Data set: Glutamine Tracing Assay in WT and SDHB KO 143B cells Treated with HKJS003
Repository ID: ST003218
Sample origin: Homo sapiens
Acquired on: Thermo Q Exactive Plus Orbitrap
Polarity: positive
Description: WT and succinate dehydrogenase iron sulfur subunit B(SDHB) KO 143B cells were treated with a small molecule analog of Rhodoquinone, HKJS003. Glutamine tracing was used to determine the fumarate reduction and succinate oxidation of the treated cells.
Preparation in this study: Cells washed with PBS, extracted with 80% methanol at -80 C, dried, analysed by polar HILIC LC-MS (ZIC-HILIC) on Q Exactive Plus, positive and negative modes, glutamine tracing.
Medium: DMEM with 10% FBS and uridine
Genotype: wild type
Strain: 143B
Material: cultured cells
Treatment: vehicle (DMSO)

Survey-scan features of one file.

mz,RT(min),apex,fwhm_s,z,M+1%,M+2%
182.154,10.06,3.8e4,20,-,-,-
166.098,10.06,3.7e4,20,-,-,-
295.143,10.09,2.0e5,12,-,-,-
291.130,10.09,2.0e5,12,-,-,-
104.104,10.09,8.5e4,22,-,-,-
293.137,10.09,5.7e4,12,-,-,-
259.957,10.09,4.6e4,39,-,-,-
378.049,10.09,4.6e4,7,-,-,-
165.102,10.09,4.3e4,39,-,-,-
137.096,10.09,3.3e4,6,-,-,-
348.070,10.09,3.2e4,10,-,-,-
300.984,10.11,9.9e4,72,-,-,-
337.172,10.11,7.6e4,12,-,-,-
75.058,10.11,6.5e4,32,-,-,-
137.059,10.11,5.4e4,72,-,-,-
118.091,10.11,4.6e4,17,-,-,-
379.916,10.11,4.3e4,7,-,-,-
160.097,10.11,3.9e4,13,-,-,-
364.065,10.14,7.5e4,9,-,-,-
303.048,10.14,6.7e4,12,-,-,-
225.149,10.14,4.3e4,17,-,-,-
169.122,10.14,4.0e4,23,-,-,-
144.066,10.16,4.6e4,38,-,-,-
133.101,10.16,3.3e4,14,-,-,-
70.049,10.19,4.4e4,36,-,-,-
211.169,10.19,4.0e4,33,-,-,-
116.053,10.19,3.8e4,35,-,-,-
109.029,10.21,7.1e4,12,-,-,-
255.232,10.21,5.4e4,26,-,-,-
543.049,10.21,5.2e4,6,-,-,-
99.045,10.21,5.1e4,13,-,-,-
440.963,10.21,4.8e4,10,-,-,-
243.027,10.23,3.4e5,12,-,-,-
261.037,10.23,3.3e5,12,-,-,-
98.985,10.23,2.8e5,14,-,-,-
207.005,10.23,2.4e5,12,-,-,-
140.011,10.23,1.7e5,14,-,-,-
427.095,10.23,1.7e5,12,-,-,-
305.001,10.23,1.3e5,13,-,-,-
432.112,10.23,8.9e4,12,-,-,-
333.058,10.23,8.6e4,17,-,-,-
298.993,10.23,7.1e4,12,-,-,-
402.978,10.23,7.0e4,13,-,-,-
618.199,10.23,4.9e4,14,-,-,-
166.046,10.23,3.9e4,16,-,-,-
327.080,10.26,1.1e5,12,-,-,-
744.083,10.26,8.1e4,9,-,-,-
433.109,10.26,7.3e4,13,-,-,-
521.067,10.26,6.4e4,7,-,-,-
310.087,10.26,4.8e4,16,-,-,-
178.036,10.26,4.3e4,28,-,-,-
172.112,10.26,3.8e4,14,-,-,-
168.066,10.26,3.7e4,13,-,-,-
144.048,10.28,2.6e5,30,-,-,-
148.061,10.28,2.5e5,12,-,-,-
278.064,10.28,2.0e5,12,-,-,-
91.055,10.28,8.8e4,103,-,-,-
100.040,10.28,4.3e4,38,-,-,-
175.144,10.31,2.4e5,13,-,-,-
277.103,10.31,1.1e5,10,-,-,-
108.058,10.31,8.1e4,51,-,-,-
228.171,10.31,7.0e4,146,-,-,-
350.327,10.31,6.3e4,217,-,-,-
482.405,10.31,5.7e4,32,-,-,-
399.250,10.31,5.4e4,165,-,-,-
311.112,10.31,4.8e4,9,-,-,-
198.113,10.31,4.0e4,13,-,-,-
111.081,10.31,3.8e4,29,-,-,-
145.142,10.31,3.4e4,10,-,-,-
288.134,10.33,3.4e5,9,-,-,-
289.131,10.33,2.1e5,12,-,-,-
283.117,10.33,1.9e5,9,-,-,-
284.114,10.33,7.4e4,12,-,-,-
310.115,10.33,7.2e4,10,-,-,-
286.127,10.33,6.9e4,7,-,-,-
172.146,10.33,4.2e4,39,-,-,-
618.324,10.33,3.6e4,9,-,-,-
119.086,10.35,7.7e4,72,-,-,-
380.858,10.35,6.1e4,22,-,-,-
200.128,10.35,3.9e4,20,-,-,-
132.077,10.38,2.3e5,13,-,-,-
141.114,10.38,1.1e5,91,-,-,-
139.988,10.38,5.9e4,42,-,-,-
158.922,10.38,5.2e4,28,-,-,-
118.091,10.38,5.0e4,13,-,-,-
169.097,10.38,4.9e4,30,-,-,-
198.017,10.38,4.8e4,23,-,-,-
141.066,10.38,4.5e4,77,-,-,-
166.098,10.38,4.3e4,39,-,-,-
223.118,10.38,3.7e4,26,-,-,-
267.108,10.40,9.3e4,36,-,-,-
239.164,10.40,4.5e4,49,-,-,-
163.098,10.40,4.5e4,33,-,-,-
196.133,10.40,4.2e4,26,-,-,-
158.081,10.40,3.8e4,23,-,-,-
106.087,10.40,3.5e4,10,-,-,-
336.140,10.43,1.4e5,10,1,32,-
291.082,10.43,1.1e5,12,-,-,-
313.064,10.43,7.6e4,10,-,-,-
290.146,10.43,6.8e4,12,-,-,-
405.023,10.43,5.5e4,12,-,-,-
379.916,10.43,5.5e4,22,-,-,-
170.154,10.43,5.1e4,88,-,-,-
377.229,10.43,4.7e4,16,-,-,-
199.170,10.43,4.5e4,56,-,-,-
147.077,10.43,4.3e4,39,-,-,-
391.284,10.43,3.9e4,39,-,-,-
203.007,10.45,3.1e5,81,-,-,-
298.097,10.45,1.1e5,23,-,-,-
134.045,10.45,7.6e4,10,-,-,-
281.939,10.45,5.1e4,26,-,-,-
126.078,10.45,5.1e4,28,-,-,-
272.186,10.45,5.1e4,28,-,-,-
198.149,10.45,4.0e4,10,-,-,-
183.975,10.48,1.1e5,32,-,-,-
746.098,10.48,5.4e4,9,-,-,-
122.007,10.48,4.4e4,25,-,-,-
650.148,10.48,3.7e4,12,-,-,-
188.176,10.50,9.0e4,49,-,-,-
336.087,10.50,4.7e4,25,-,-,-
225.149,10.50,3.5e4,22,-,-,-
335.090,10.52,6.9e4,36,-,-,-
526.432,10.52,4.3e4,42,-,-,-
240.925,10.52,4.2e4,20,-,-,-
197.117,10.52,4.0e4,35,-,-,-
570.458,10.52,3.6e4,13,-,-,-
130.154,10.55,1.1e5,88,-,-,-
236.957,10.55,6.1e4,49,-,-,-
205.004,10.55,5.6e4,41,-,-,-
183.138,10.55,5.0e4,82,-,-,-
109.065,10.55,4.6e4,20,-,-,-
122.060,10.55,3.4e4,10,-,-,-
484.277,10.57,1.2e5,17,-,-,-
218.984,10.57,1.1e5,79,-,-,-
262.907,10.60,1.6e5,25,-,-,-
220.926,10.60,1.1e5,30,-,-,-
300.892,10.60,9.6e4,23,-,-,-
223.955,10.60,5.1e4,17,-,-,-
172.112,10.60,3.8e4,19,-,-,-
127.050,10.60,3.6e4,13,-,-,-
192.102,10.62,5.1e4,20,-,-,-
118.091,10.62,4.9e4,19,-,-,-
74.089,10.62,3.7e4,9,-,-,-
117.111,10.62,3.6e4,16,-,-,-
200.201,10.62,3.6e4,7,-,-,-
330.073,10.64,9.8e4,41,-,-,-
237.955,10.64,7.9e4,78,-,-,-
244.033,10.64,4.4e4,16,-,-,-
259.957,10.64,4.3e4,25,-,-,-
168.077,10.64,3.4e4,9,-,-,-
164.930,10.67,1.5e5,26,-,-,-
238.038,10.67,8.3e4,10,-,-,-
159.100,10.67,4.9e4,29,-,-,-
152.100,10.67,4.2e4,17,-,-,-
186.124,10.67,3.7e4,16,-,-,-
74.102,10.69,8.4e4,7,-,-,-
123.092,10.69,4.5e4,64,-,-,-
417.377,10.72,6.2e4,143,-,-,-
641.156,10.74,8.4e4,14,-,-,-
394.353,10.74,4.6e4,29,-,-,-
173.137,10.74,3.8e4,22,-,-,-
74.118,10.74,3.7e4,69,-,-,-
84.056,10.74,3.5e4,26,-,-,-
399.145,10.74,3.3e4,12,-,-,-
669.079,10.76,1.1e5,13,-,-,-
108.058,10.76,6.1e4,29,-,-,-
182.154,10.76,5.6e4,39,-,-,-
194.154,10.76,4.6e4,33,-,-,-
259.191,10.76,3.6e4,13,-,-,-
111.044,10.76,2.9e4,17,-,-,-
624.191,10.79,2.6e5,10,1,53,-
675.094,10.79,1.6e5,13,-,-,-
676.092,10.79,1.5e5,12,1,50,-
277.103,10.79,1.4e5,10,-,-,-
617.169,10.79,1.3e5,12,-,-,-
674.096,10.79,1.2e5,13,-,-,-
670.078,10.79,9.2e4,13,-,-,-
635.142,10.79,8.4e4,12,1,52,-
262.051,10.79,6.3e4,22,-,-,-
680.110,10.79,6.2e4,7,-,-,-
259.093,10.79,5.9e4,12,-,-,-
214.099,10.79,4.6e4,36,-,-,-
95.050,10.79,4.1e4,14,-,-,-
179.049,10.79,3.5e4,25,-,-,-
623.194,10.81,1.7e5,10,-,-,-
616.170,10.81,1.2e5,10,-,-,-
622.185,10.81,1.2e5,10,-,-,-
640.159,10.81,9.9e4,10,-,-,-
681.108,10.81,6.8e4,12,-,-,-
126.055,10.81,6.5e4,107,-,-,-
229.236,10.81,3.8e4,19,-,-,-
206.152,10.84,2.8e5,17,2,21,-
671.076,10.84,8.8e4,12,-,-,-
98.985,10.84,6.0e4,20,-,-,-
257.153,10.84,4.5e4,23,-,-,-
163.123,10.84,4.1e4,30,-,-,-
263.087,10.86,1.9e5,14,-,-,-
444.032,10.86,6.2e4,38,-,-,-
164.921,10.86,5.7e4,13,-,-,-
137.096,10.86,5.2e4,43,-,-,-
